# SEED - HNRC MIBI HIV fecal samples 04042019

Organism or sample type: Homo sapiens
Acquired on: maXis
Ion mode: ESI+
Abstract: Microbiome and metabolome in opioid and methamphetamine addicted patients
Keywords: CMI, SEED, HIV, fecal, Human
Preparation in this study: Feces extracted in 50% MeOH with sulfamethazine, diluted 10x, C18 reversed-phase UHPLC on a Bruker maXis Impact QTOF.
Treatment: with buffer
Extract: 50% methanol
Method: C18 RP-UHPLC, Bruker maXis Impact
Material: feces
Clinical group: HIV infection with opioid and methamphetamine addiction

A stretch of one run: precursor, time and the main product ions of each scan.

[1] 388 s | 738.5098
87.0482(71) | 89.0618(312) | 121.0663(128) | 131.0737(82) | 133.0878(924) | 147.0815(142) | 149.0971(62) | 163.1156(73) | 165.0944(240) | 166.0931(76) | 175.1006(123) | 177.1139(569) | 191.1114(84) | 219.1756(482) | 220.1828(105) | 221.1381(75) | 245.1934(126) | 261.2241(85) | 263.2045(1000) | 264.2087(131) | 265.1705(100) | 277.2148(70) | 289.2202(106) | 307.2350(108) | 655.4120(164) | 721.4832(235) | 722.4909(94) | 738.5089(499)

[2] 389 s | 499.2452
101.0615(29) | 120.0458(23) | 121.0673(23) | 237.0977(31) | 238.1056(157) | 250.1069(35) | 276.1204(28) | 280.1553(27) | 292.1515(36) | 306.1328(74) | 320.1483(245) | 321.1516(45) | 337.1527(43) | 338.1598(662) | 339.1633(183) | 346.1299(46) | 364.1396(48) | 372.2079(26) | 378.1911(30) | 380.2063(1000) | 381.2100(260) | 382.2119(45) | 404.1745(20) | 406.1871(491) | 407.1895(128) | 499.2424(67)

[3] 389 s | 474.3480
80.9498(175) | 89.0612(319) | 121.0676(1000) | 133.0862(364) | 147.0834(288) | 163.1143(457) | 165.0928(758) | 171.0601(171) | 177.1160(186) | 209.1220(213) | 219.1761(756) | 220.1800(242) | 263.2050(393) | 264.2051(295) | 359.2121(339) | 360.2081(184)

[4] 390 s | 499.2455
104.1081(33) | 120.0465(26) | 184.0752(21) | 238.1060(126) | 239.1067(21) | 276.1193(41) | 280.1525(24) | 292.1530(36) | 306.1347(66) | 320.1484(188) | 321.1505(60) | 337.1543(41) | 338.1597(643) | 339.1629(175) | 340.1658(24) | 346.1270(85) | 347.1328(23) | 362.1977(29) | 364.1380(32) | 380.2071(1000) | 381.2098(252) | 382.2130(34) | 406.1871(529) | 407.1918(133) | 408.1900(27) | 499.2427(43)

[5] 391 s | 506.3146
90.9740(46) | 121.0700(47) | 125.0472(45) | 133.0883(83) | 311.1309(120) | 395.1748(52) | 456.2702(59) | 456.7815(65) | 491.3061(186) | 503.3401(53) | 506.3159(1000)

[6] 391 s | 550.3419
121.0660(174) | 124.0837(55) | 133.0887(125) | 146.0947(50) | 159.1194(48) | 165.0949(53) | 199.0943(49) | 233.1932(156) | 277.2198(103) | 287.1482(51) | 500.2984(55) | 500.8079(79) | 535.3298(109) | 546.9907(60) | 547.6564(46) | 548.3455(60) | 550.3427(1000)

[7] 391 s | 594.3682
89.0628(270) | 121.0686(110) | 133.0894(322) | 144.0806(87) | 147.0831(73) | 165.0906(184) | 177.1138(167) | 221.1385(102) | 233.1948(197) | 277.2208(180) | 286.1484(97) | 311.1278(140) | 451.2354(74) | 544.8613(100) | 579.3561(93) | 590.3323(85) | 591.0225(178) | 591.3368(147) | 591.3851(72) | 594.3699(1000)

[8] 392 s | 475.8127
87.0455(107) | 89.0616(625) | 93.0726(107) | 102.0689(98) | 103.0558(78) | 121.0671(1000) | 122.0717(121) | 133.0881(680) | 144.0813(74) | 147.0829(417) | 149.0974(142) | 165.0931(341) | 166.0944(104) | 177.1148(407) | 209.1216(80) | 233.1938(569) | 234.1970(102) | 277.2209(357) | 278.2250(123) | 363.1847(216) | 407.2119(295) | 408.2184(77) | 419.2359(73) | 451.2368(338) | 452.2440(97)

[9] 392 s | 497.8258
87.0461(98) | 89.0618(609) | 102.0694(113) | 121.0669(875) | 122.0701(113) | 124.0824(109) | 133.0884(921) | 144.0802(214) | 147.0834(305) | 149.0988(152) | 165.0939(416) | 166.0949(153) | 177.1151(481) | 184.0763(285) | 221.1425(188) | 233.1942(1000) | 234.1976(145) | 277.2218(509) | 278.2235(96) | 287.1496(95) | 338.1612(130) | 363.1833(203) | 380.2077(136) | 407.2096(406) | 451.2377(365) | 452.2408(100) | 495.2638(267)

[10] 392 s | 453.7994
73.0297(78) | 89.0619(498) | 91.0574(80) | 93.0720(109) | 102.0685(70) | 121.0670(1000) | 122.0695(90) | 133.0884(672) | 135.0828(111) | 144.0803(83) | 147.0830(302) | 163.1140(98) | 165.0935(323) | 177.1162(250) | 199.0980(92) | 233.0730(69) | 233.1941(559) | 234.1957(102) | 277.2205(328) | 287.1529(88) | 363.1823(177) | 375.2048(71) | 407.2113(354) | 408.2136(110) | 431.2558(83) | 437.2401(72) | 451.2383(293) | 452.2418(119)

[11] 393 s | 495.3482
87.0462(85) | 89.0618(654) | 93.0723(107) | 102.0693(93) | 119.0511(65) | 121.0669(851) | 131.0732(70) | 133.0884(1000) | 134.0918(73) | 135.0831(77) | 144.0793(135) | 147.0830(335) | 149.0984(163) | 163.1145(82) | 165.0939(358) | 166.0946(90) | 177.1154(404) | 184.0768(77) | 209.1194(73) | 221.1421(85) | 233.1941(776) | 234.1970(134) | 277.2216(515) | 278.2240(75) | 363.1846(140) | 407.2107(336) | 451.2373(276) | 493.3211(582)

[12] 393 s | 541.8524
80.0562(82) | 87.0460(118) | 89.0617(621) | 93.0713(78) | 102.0700(201) | 121.0669(820) | 122.0696(88) | 124.0827(174) | 131.0725(71) | 133.0882(1000) | 144.0791(115) | 146.0963(78) | 147.0827(323) | 149.0984(132) | 155.1015(84) | 165.0938(354) | 166.0947(83) | 177.1154(446) | 209.1213(68) | 221.1416(88) | 233.1939(775) | 234.1975(132) | 277.2210(417) | 278.2239(80) | 363.1837(93) | 407.2120(181) | 451.2390(187) | 495.2622(116)

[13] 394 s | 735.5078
87.0469(94) | 89.0626(427) | 121.0682(212) | 131.0738(99) | 133.0895(892) | 134.0931(69) | 147.0843(213) | 149.1000(101) | 163.1159(56) | 165.0953(256) | 167.1111(44) | 175.1014(100) | 177.1169(386) | 178.1201(37) | 191.1116(76) | 193.1270(52) | 209.1224(86) | 211.1382(54) | 221.1439(81) | 233.1961(803) | 234.1995(146) | 259.2123(118) | 275.2443(55) | 277.2233(1000) | 278.2270(205) | 303.2397(55) | 321.2504(121) | 735.5082(61)

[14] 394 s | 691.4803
87.0471(73) | 89.0626(404) | 121.0682(241) | 131.0739(72) | 133.0896(810) | 134.0930(58) | 135.0851(35) | 147.0844(221) | 149.1002(102) | 163.1161(53) | 165.0954(267) | 167.1110(42) | 175.1014(77) | 177.1169(333) | 191.1116(70) | 193.1273(44) | 209.1226(92) | 211.1382(42) | 221.1440(68) | 233.1961(838) | 234.1997(151) | 259.2126(110) | 275.2441(50) | 277.2233(1000) | 278.2269(207) | 303.2397(43) | 321.2505(101) | 691.4802(49)

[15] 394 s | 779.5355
87.0469(109) | 89.0626(459) | 121.0682(180) | 131.0739(119) | 133.0895(969) | 134.0929(70) | 147.0845(191) | 149.1002(103) | 163.1160(50) | 165.0955(232) | 167.1111(44) | 175.1013(130) | 177.1168(425) | 191.1116(84) | 193.1273(56) | 209.1226(84) | 211.1382(60) | 221.1437(88) | 233.1962(743) | 234.1995(138) | 259.2124(134) | 265.1710(45) | 275.2444(54) | 277.2234(1000) | 278.2270(211) | 303.2393(60) | 321.2505(128) | 779.5347(79)

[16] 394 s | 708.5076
87.0469(63) | 89.0626(408) | 121.0681(175) | 131.0738(95) | 133.0895(966) | 134.0930(65) | 147.0845(174) | 149.0999(69) | 165.0953(266) | 167.1108(44) | 175.1014(93) | 177.1168(456) | 191.1118(78) | 209.1225(112) | 211.1380(56) | 221.1441(110) | 233.1961(672) | 234.1994(117) | 259.2125(105) | 265.1712(58) | 277.2235(1000) | 278.2266(206) | 303.2397(59) | 321.2503(168) | 579.3511(80) | 691.4800(345) | 692.4835(150) | 708.5070(579)

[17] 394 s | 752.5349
87.0472(82) | 89.0626(447) | 121.0681(158) | 131.0737(108) | 133.0895(996) | 134.0929(69) | 147.0844(157) | 149.0999(66) | 165.0955(255) | 175.1009(123) | 177.1167(499) | 191.1119(80) | 209.1226(104) | 211.1384(69) | 221.1439(123) | 233.1962(646) | 234.1998(120) | 259.2122(115) | 265.1711(68) | 277.2232(1000) | 278.2267(198) | 303.2398(61) | 309.1983(50) | 321.2506(164) | 623.3784(60) | 735.5070(345) | 736.5112(156) | 752.5343(788)

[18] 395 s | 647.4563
87.0474(72) | 89.0630(466) | 121.0688(330) | 131.0746(55) | 133.0902(777) | 134.0938(54) | 135.0854(46) | 147.0851(268) | 148.0886(34) | 149.1007(121) | 163.1167(62) | 165.0962(315) | 166.0994(35) | 167.1114(40) | 175.1024(48) | 177.1180(281) | 191.1126(62) | 193.1279(40) | 209.1234(99) | 221.1448(48) | 233.1972(1000) | 234.2006(186) | 259.2137(89) | 275.2453(39) | 277.2246(997) | 278.2284(208) | 321.2519(84) | 647.4553(33)

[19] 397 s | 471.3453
89.0629(399) | 91.0574(37) | 93.0729(71) | 119.0533(59) | 119.0892(55) | 121.0687(978) | 122.0721(86) | 133.0901(414) | 134.0936(34) | 135.0848(75) | 135.1212(37) | 147.0851(346) | 148.0885(45) | 149.1006(111) | 149.1376(32) | 150.0725(54) | 159.1217(48) | 163.1167(64) | 165.0960(551) | 166.0997(63) | 177.1204(107) | 209.1235(149) | 233.1970(1000) | 234.2008(197) | 277.2243(569) | 278.2280(121) | 315.1887(32) | 359.2168(112)

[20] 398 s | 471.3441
89.0628(392) | 91.0574(42) | 93.0728(73) | 118.0807(32) | 119.0526(53) | 119.0889(58) | 121.0683(946) | 122.0718(91) | 133.0896(426) | 134.0933(33) | 135.0844(69) | 135.1206(30) | 147.0845(355) | 148.0881(40) | 149.1000(111) | 150.0720(45) | 159.1213(50) | 163.1161(73) | 165.0955(561) | 166.0986(69) | 177.1189(115) | 209.1227(139) | 217.1759(30) | 233.1963(1000) | 234.1998(185) | 277.2234(559) | 278.2268(114) | 359.2150(119)

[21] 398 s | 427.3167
89.0627(276) | 91.0571(36) | 93.0729(96) | 103.0578(32) | 118.0811(29) | 119.0526(41) | 119.0890(46) | 121.0683(1000) | 122.0715(97) | 133.0897(246) | 135.0843(43) | 135.1204(25) | 147.0846(223) | 148.0877(30) | 149.1000(71) | 150.0718(46) | 159.1212(34) | 163.1163(39) | 165.0955(493) | 166.0985(52) | 177.1274(56) | 209.1229(94) | 233.1963(609) | 234.2001(115) | 277.2233(232) | 278.2263(50) | 315.1883(121) | 316.1928(24)

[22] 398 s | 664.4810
87.0468(57) | 89.0627(381) | 121.0684(198) | 131.0739(73) | 133.0897(912) | 134.0931(56) | 147.0845(166) | 149.1001(71) | 165.0955(303) | 167.1112(50) | 175.1015(75) | 177.1170(411) | 191.1118(71) | 209.1228(116) | 211.1386(49) | 221.1443(105) | 233.1964(704) | 234.1999(125) | 259.2127(94) | 265.1716(51) | 277.2237(1000) | 278.2271(205) | 303.2395(50) | 321.2510(155) | 535.3250(114) | 647.4538(360) | 648.4572(147) | 664.4810(426)

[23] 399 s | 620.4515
87.0468(47) | 89.0624(422) | 121.0679(272) | 131.0737(51) | 133.0892(850) | 134.0928(70) | 147.0840(200) | 149.0998(76) | 163.1156(42) | 165.0950(354) | 166.0984(42) | 175.1011(48) | 177.1165(404) | 191.1112(71) | 209.1224(142) | 211.1375(44) | 221.1434(92) | 233.1956(784) | 234.1992(147) | 259.2117(85) | 265.1706(44) | 277.2228(1000) | 278.2266(205) | 321.2498(136) | 491.2964(151) | 603.4238(338) | 604.4276(129) | 620.4512(259)

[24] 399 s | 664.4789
87.0469(62) | 89.0624(384) | 121.0679(207) | 131.0738(72) | 133.0892(869) | 134.0926(62) | 147.0842(181) | 149.0997(69) | 165.0950(286) | 167.1102(43) | 175.1010(71) | 177.1164(401) | 191.1113(66) | 209.1219(120) | 211.1377(43) | 221.1433(98) | 233.1956(695) | 234.1991(126) | 259.2117(98) | 265.1703(51) | 277.2228(1000) | 278.2261(202) | 303.2389(50) | 321.2498(155) | 535.3229(112) | 647.4510(349) | 648.4542(142) | 664.4780(410)

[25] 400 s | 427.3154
89.0622(271) | 91.0570(40) | 93.0724(84) | 103.0573(29) | 119.0519(46) | 119.0877(38) | 121.0678(1000) | 122.0715(107) | 133.0893(256) | 135.0839(46) | 135.1203(26) | 147.0840(235) | 148.0879(29) | 149.0997(72) | 150.0708(46) | 159.1206(30) | 163.1155(40) | 165.0951(472) | 166.0983(61) | 177.1300(66) | 209.1221(111) | 217.1748(27) | 227.1335(25) | 233.1956(645) | 234.1991(119) | 277.2225(271) | 278.2268(47) | 315.1871(133)

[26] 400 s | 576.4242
87.0467(40) | 89.0625(404) | 121.0678(335) | 131.0738(40) | 133.0893(817) | 134.0928(60) | 147.0842(201) | 149.0997(78) | 163.1158(40) | 165.0950(442) | 166.0987(52) | 167.1101(38) | 177.1166(364) | 191.1110(56) | 209.1223(170) | 221.1435(83) | 233.1957(810) | 234.1986(153) | 259.2118(67) | 277.2230(1000) | 278.2264(211) | 321.2495(122) | 359.2150(41) | 447.2690(245) | 448.2730(67) | 559.3965(333) | 560.3998(111) | 576.4239(146)

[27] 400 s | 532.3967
89.0624(454) | 121.0678(548) | 122.0715(51) | 133.0893(809) | 134.0927(52) | 147.0840(271) | 149.0999(90) | 163.1154(56) | 165.0949(571) | 166.0988(69) | 167.1098(38) | 177.1167(313) | 191.1110(61) | 209.1222(245) | 221.1435(61) | 233.1956(997) | 234.1989(180) | 259.2120(57) | 277.2228(1000) | 278.2260(214) | 315.1872(66) | 321.2499(116) | 359.2145(52) | 403.2417(410) | 404.2457(100) | 515.3695(285) | 516.3729(94) | 532.3968(57)

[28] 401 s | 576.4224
87.0466(40) | 89.0621(423) | 121.0675(358) | 131.0730(37) | 133.0889(806) | 134.0924(62) | 147.0837(208) | 149.0994(87) | 163.1153(50) | 165.0945(441) | 166.0981(51) | 167.1096(37) | 177.1161(350) | 191.1105(61) | 209.1215(167) | 221.1424(79) | 233.1950(847) | 234.1983(154) | 253.1488(39) | 259.2109(70) | 277.2220(1000) | 278.2254(209) | 321.2490(124) | 447.2675(241) | 448.2715(60) | 559.3948(316) | 560.3986(111) | 576.4213(138)

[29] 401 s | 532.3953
89.0621(443) | 121.0675(533) | 122.0707(40) | 133.0888(782) | 134.0924(56) | 135.0842(43) | 147.0838(272) | 149.0992(86) | 163.1157(58) | 165.0946(570) | 166.0981(65) | 177.1161(310) | 191.1104(47) | 209.1218(225) | 221.1433(55) | 233.1949(958) | 234.1982(169) | 259.2112(48) | 277.2221(1000) | 278.2254(203) | 315.1867(60) | 321.2492(115) | 359.2131(54) | 403.2407(392) | 404.2447(96) | 515.3686(266) | 516.3722(91) | 532.3958(59)

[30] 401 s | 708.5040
87.0466(72) | 89.0622(417) | 121.0677(162) | 131.0734(98) | 133.0889(945) | 134.0923(66) | 147.0836(155) | 149.0996(71) | 165.0945(252) | 167.1100(48) | 175.1009(85) | 177.1160(471) | 191.1107(72) | 209.1215(109) | 211.1368(56) | 221.1427(102) | 233.1952(664) | 234.1987(121) | 259.2112(107) | 265.1696(62) | 277.2221(1000) | 278.2254(214) | 303.2387(57) | 321.2493(159) | 579.3486(85) | 691.4768(357) | 692.4795(144) | 708.5038(593)

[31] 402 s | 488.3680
89.0621(420) | 93.0722(45) | 121.0675(904) | 122.0708(79) | 133.0890(704) | 134.0921(50) | 135.0841(43) | 147.0834(293) | 149.0993(78) | 163.1154(57) | 165.0946(843) | 166.0979(102) | 177.1165(283) | 191.1118(34) | 209.1216(299) | 210.1250(37) | 233.1948(1000) | 234.1981(211) | 253.1470(39) | 271.1588(95) | 277.2221(896) | 278.2258(184) | 315.1868(84) | 321.2492(75) | 359.2134(652) | 360.2169(146) | 471.3419(207) | 472.3436(61)

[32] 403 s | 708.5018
87.0460(59) | 89.0618(403) | 121.0674(171) | 131.0729(96) | 133.0885(966) | 134.0918(68) | 147.0832(168) | 149.0989(84) | 163.1148(55) | 165.0938(269) | 175.0999(103) | 177.1157(487) | 191.1102(72) | 209.1208(114) | 211.1363(61) | 221.1422(119) | 233.1945(626) | 234.1981(115) | 259.2106(100) | 265.1687(63) | 277.2213(1000) | 278.2245(210) | 303.2372(59) | 321.2487(166) | 579.3472(76) | 691.4744(365) | 692.4783(152) | 708.5013(604)

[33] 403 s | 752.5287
87.0460(73) | 89.0619(468) | 121.0669(160) | 131.0728(119) | 133.0884(1000) | 134.0921(79) | 147.0836(168) | 149.0985(95) | 165.0943(245) | 175.0994(126) | 177.1155(482) | 191.1105(72) | 209.1209(97) | 211.1366(60) | 221.1423(125) | 233.1944(593) | 234.1975(100) | 259.2107(111) | 265.1688(68) | 277.2213(981) | 278.2248(192) | 303.2377(57) | 309.1965(53) | 321.2485(153) | 623.3765(53) | 735.5023(333) | 736.5052(148) | 752.5286(708)

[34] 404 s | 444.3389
89.0617(316) | 91.0560(32) | 93.0718(69) | 119.0501(29) | 119.0881(28) | 121.0669(1000) | 122.0700(87) | 127.0389(30) | 133.0880(469) | 135.0822(38) | 147.0827(218) | 149.0986(63) | 163.1149(42) | 165.0936(729) | 166.0970(97) | 177.1153(135) | 209.1207(249) | 210.1232(29) | 227.1311(66) | 233.1933(548) | 234.1974(106) | 271.1573(59) | 277.2204(366) | 278.2242(91) | 315.1852(802) | 316.1889(126) | 337.1678(58) | 427.3113(68)

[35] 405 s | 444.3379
89.0613(304) | 91.0556(30) | 93.0713(69) | 119.0510(45) | 119.0867(35) | 121.0666(1000) | 122.0701(85) | 127.0384(34) | 133.0876(354) | 135.0827(51) | 147.0822(194) | 149.0979(84) | 156.0782(35) | 163.1138(50) | 165.0934(647) | 166.0967(58) | 177.1161(76) | 209.1199(206) | 227.1304(52) | 233.1933(446) | 234.1965(99) | 271.1583(54) | 277.2195(273) | 278.2220(56) | 315.1844(552) | 316.1876(104) | 337.1674(64) | 427.3114(67)

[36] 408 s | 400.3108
89.0617(251) | 93.0720(60) | 95.0863(30) | 105.0691(31) | 107.0890(26) | 121.0664(1000) | 122.0683(82) | 123.1185(27) | 133.0882(103) | 135.0828(32) | 135.1170(44) | 147.0826(134) | 148.0836(30) | 149.0973(49) | 165.0931(446) | 166.0954(58) | 177.1164(52) | 183.1042(42) | 209.1211(120) | 210.1250(27) | 227.1303(29) | 233.1940(186) | 234.2004(27) | 271.1572(336) | 272.1585(70) | 277.2200(65) | 293.1407(58) | 384.1657(39)

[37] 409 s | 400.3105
89.0617(118) | 93.0723(79) | 121.0666(1000) | 122.0694(94) | 133.0878(112) | 147.0822(87) | 165.0921(427) | 177.1148(80) | 183.1003(44) | 201.1842(64) | 209.1178(85) | 227.1313(44) | 233.1923(135) | 271.1567(337) | 272.1589(60) | 277.2193(82) | 323.2777(74) | 329.1603(65) | 341.2875(65) | 359.3026(54)

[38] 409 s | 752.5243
89.0610(383) | 121.0660(187) | 131.0714(114) | 133.0881(1000) | 134.0907(94) | 135.0828(115) | 147.0831(126) | 149.0979(75) | 163.1141(86) | 165.0943(276) | 175.0982(134) | 177.1151(481) | 209.1219(78) | 221.1409(106) | 233.1922(502) | 234.1945(105) | 235.1389(80) | 259.2076(99) | 265.1676(91) | 277.2192(902) | 278.2234(205) | 303.2366(105) | 321.2459(183) | 669.4274(204) | 670.4325(113) | 735.4985(289) | 736.5061(173) | 752.5266(676)

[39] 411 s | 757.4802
133.0880(14) | 135.1179(28) | 137.1336(15) | 149.1335(29) | 150.1380(14) | 151.1142(13) | 163.1489(22) | 177.1667(21) | 191.1831(11) | 195.1428(26) | 196.1436(11) | 209.1554(17) | 223.1710(18) | 245.2320(14) | 249.1884(19) | 250.1916(10) | 263.2033(14) | 277.2180(16) | 278.2235(16) | 323.2758(20) | 324.2842(15) | 341.2856(23) | 342.2911(34) | 359.2986(170) | 360.3016(155) | 361.3046(23) | 754.5348(17) | 757.4793(1000)

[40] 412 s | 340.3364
81.0695(29) | 95.0868(64) | 97.1021(24) | 109.1022(44) | 266.2869(1000) | 267.2903(176) | 268.2960(26) | 308.3090(104) | 309.3161(23) | 338.3181(23)

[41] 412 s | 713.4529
89.0616(6) | 133.0873(9) | 147.0846(5) | 233.1923(9) | 451.2337(5) | 693.4722(6) | 710.3775(6) | 710.5163(10) | 711.4129(5) | 713.4525(1000)

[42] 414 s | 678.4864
87.0460(58) | 89.0615(508) | 121.0666(217) | 131.0721(54) | 133.0875(1000) | 134.0904(78) | 147.0825(250) | 149.0983(56) | 165.0928(341) | 175.0988(64) | 177.1140(422) | 191.1091(96) | 209.1208(149) | 211.1349(52) | 221.1416(116) | 247.2085(802) | 248.2128(194) | 253.1455(61) | 265.1686(58) | 273.2242(88) | 291.2355(991) | 292.2395(240) | 317.2509(62) | 335.2626(192) | 535.3184(96) | 661.4589(364) | 662.4641(119) | 678.4861(473)

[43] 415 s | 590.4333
89.0611(506) | 121.0666(339) | 131.0723(77) | 133.0875(879) | 134.0919(74) | 147.0824(270) | 149.0971(61) | 163.1138(49) | 165.0932(498) | 166.0965(81) | 167.1082(64) | 177.1137(393) | 178.1199(52) | 191.1088(62) | 209.1187(175) | 221.1406(115) | 247.2090(816) | 248.2124(184) | 253.1461(60) | 273.2238(54) | 291.2352(1000) | 292.2381(228) | 335.2610(117) | 447.2639(243) | 448.2662(55) | 573.4056(357) | 574.4072(135) | 590.4333(157)

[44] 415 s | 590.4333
71.0861(63) | 89.0612(607) | 121.0665(410) | 122.0700(49) | 131.0723(55) | 133.0876(918) | 134.0919(73) | 147.0827(230) | 149.0980(66) | 163.1131(74) | 165.0930(494) | 166.0969(50) | 167.1066(49) | 177.1144(369) | 191.1084(83) | 209.1197(187) | 221.1418(100) | 247.2082(939) | 248.2120(239) | 273.2239(82) | 291.2349(1000) | 292.2392(205) | 335.2614(127) | 447.2625(201) | 448.2666(77) | 573.4046(290) | 574.4072(143) | 590.4332(161)

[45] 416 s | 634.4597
87.0465(54) | 89.0612(394) | 121.0662(252) | 131.0719(83) | 133.0873(904) | 134.0911(65) | 135.0832(100) | 147.0827(196) | 149.0971(77) | 163.1135(72) | 165.0932(356) | 167.1095(51) | 177.1136(468) | 191.1080(52) | 209.1192(154) | 221.1406(95) | 247.2090(777) | 248.2120(163) | 265.1627(90) | 273.2222(100) | 289.2565(54) | 291.2352(1000) | 292.2386(248) | 335.2632(135) | 491.2885(113) | 617.4311(326) | 618.4348(133) | 634.4568(307)

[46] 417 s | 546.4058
89.0615(612) | 93.0717(66) | 121.0663(469) | 122.0696(104) | 133.0878(918) | 134.0919(81) | 135.0822(140) | 147.0820(214) | 149.0978(77) | 165.0921(552) | 177.1148(365) | 179.1096(185) | 209.1194(260) | 221.1409(71) | 247.2088(1000) | 248.2124(275) | 291.2354(921) | 292.2395(135) | 315.1832(77) | 335.2591(111) | 403.2360(282) | 417.2489(78) | 529.3785(286) | 530.3843(88) | 543.3183(214) | 543.8229(150) | 544.3209(95) | 546.4072(70)

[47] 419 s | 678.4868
85.1033(65) | 89.0613(425) | 104.0179(108) | 121.0658(145) | 131.0716(74) | 133.0876(970) | 134.0908(75) | 135.0844(56) | 147.0830(148) | 149.0977(84) | 163.1141(77) | 165.0928(275) | 175.0978(68) | 177.1150(497) | 178.1169(61) | 191.1092(57) | 209.1189(110) | 221.1413(89) | 247.2089(668) | 248.2111(108) | 273.2242(94) | 291.2350(1000) | 292.2377(203) | 335.2630(148) | 535.3155(72) | 661.4592(254) | 662.4638(140) | 678.4868(319)

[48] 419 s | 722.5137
85.1020(75) | 87.0449(105) | 89.0614(494) | 104.0184(296) | 121.0661(160) | 131.0724(73) | 133.0873(1000) | 134.0898(87) | 147.0825(134) | 149.0972(112) | 165.0934(254) | 175.0984(147) | 177.1147(508) | 193.1247(71) | 209.1196(133) | 221.1402(128) | 233.1929(97) | 247.2082(698) | 248.2125(104) | 265.1677(76) | 273.2250(96) | 277.2181(156) | 291.2358(845) | 292.2380(187) | 335.2620(93) | 705.4871(291) | 706.4885(128) | 722.5125(463)

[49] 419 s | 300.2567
71.0868(52) | 81.0709(196) | 85.1040(62) | 90.0561(1000) | 91.0589(72) | 95.0880(161) | 193.1985(51)

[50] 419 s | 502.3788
85.1036(57) | 89.0610(333) | 121.0670(487) | 133.0877(581) | 135.0818(122) | 147.0813(215) | 149.0981(136) | 163.1142(83) | 165.0937(427) | 166.0957(71) | 171.0636(57) | 177.1172(207) | 191.1442(55) | 209.1185(160) | 221.1502(52) | 247.2089(500) | 248.2103(79) | 273.2241(48) | 291.2347(506) | 292.2403(83) | 335.2666(50) | 359.2099(321) | 360.2138(83) | 485.3502(165) | 499.2937(1000) | 499.7942(821) | 500.2986(381) | 500.8018(107)

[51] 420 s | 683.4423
104.0185(13) | 133.0878(9) | 607.3892(16) | 683.4419(1000)
